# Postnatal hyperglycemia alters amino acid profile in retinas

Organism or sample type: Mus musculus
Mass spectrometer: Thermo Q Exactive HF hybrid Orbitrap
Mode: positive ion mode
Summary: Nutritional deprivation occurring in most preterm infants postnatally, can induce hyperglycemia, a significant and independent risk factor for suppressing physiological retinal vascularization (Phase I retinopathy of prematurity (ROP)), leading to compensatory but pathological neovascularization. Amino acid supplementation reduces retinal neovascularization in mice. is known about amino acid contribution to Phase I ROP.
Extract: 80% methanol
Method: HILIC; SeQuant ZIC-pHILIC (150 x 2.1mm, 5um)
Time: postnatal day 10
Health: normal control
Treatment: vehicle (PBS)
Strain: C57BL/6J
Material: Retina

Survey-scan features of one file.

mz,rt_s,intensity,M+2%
266.9012,348,3.9e4,-
269.3127,348,3.4e4,-
267.7966,348,3.3e4,-
219.1337,348,3.2e4,-
543.1863,348,2.3e4,-
294.0998,349,2.3e5,-
136.0329,349,9.5e4,-
269.3218,349,4.6e4,-
252.2434,349,4.1e4,-
67.1507,349,4.0e4,-
178.0718,349,3.9e4,-
390.0877,349,3.8e4,-
83.0471,349,3.5e4,-
268.4088,349,3.0e4,-
165.1134,349,2.9e4,-
396.0500,349,2.9e4,-
144.9501,349,2.6e4,-
374.0739,349,2.4e4,-
272.0964,351,1.7e5,-
267.8636,351,1.4e5,-
371.0810,351,1.4e5,-
119.0354,351,1.0e5,-
235.0120,351,5.8e4,-
236.1124,351,5.0e4,-
209.0411,351,3.9e4,-
268.3459,351,3.8e4,-
450.0546,351,3.7e4,-
267.7876,351,3.7e4,-
272.5979,351,3.5e4,-
274.9357,351,3.2e4,-
213.0941,351,3.1e4,-
128.0820,351,2.2e4,-
157.0798,351,2.2e4,-
279.1011,351,2.1e4,-
133.9987,352,8.5e4,-
134.0546,352,6.1e4,-
346.0808,352,4.3e4,-
135.0264,352,4.1e4,-
271.5986,352,3.0e4,-
138.0625,352,2.8e4,-
